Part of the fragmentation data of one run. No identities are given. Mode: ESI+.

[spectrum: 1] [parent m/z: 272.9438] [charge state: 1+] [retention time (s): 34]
Mass	INTENSITY
90.9772	1000
164.9200	68
204.9568	122
210.1365	56
213.1274	117
227.1055	63
227.1430	102
245.1190	62
END

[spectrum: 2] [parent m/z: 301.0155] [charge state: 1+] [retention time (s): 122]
Mass	INTENSITY
185.0822	114
186.0901	261
204.0324	84
221.0589	1000
END

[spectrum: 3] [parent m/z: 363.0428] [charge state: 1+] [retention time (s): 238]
Mass	INTENSITY
84.9603	40
180.0444	75
198.0544	41
208.0394	213
226.0503	83
317.0365	56
335.0486	545
353.0593	1000
363.0436	469
END

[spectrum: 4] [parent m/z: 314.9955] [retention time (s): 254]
Mass	INTENSITY
80.9484	142
139.1044	53
149.0971	65
314.9960	1000
END

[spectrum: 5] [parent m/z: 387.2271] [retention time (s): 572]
Mass	INTENSITY
268.0969	1000
286.1074	793
314.1388	143
END

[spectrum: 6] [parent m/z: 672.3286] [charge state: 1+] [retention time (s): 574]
Mass	INTENSITY
268.0969	1000
286.1075	768
314.1387	466
END

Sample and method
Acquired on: Q Exactive
Preparation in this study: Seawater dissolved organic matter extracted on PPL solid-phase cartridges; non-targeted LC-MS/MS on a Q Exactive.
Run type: pooled QC
Study: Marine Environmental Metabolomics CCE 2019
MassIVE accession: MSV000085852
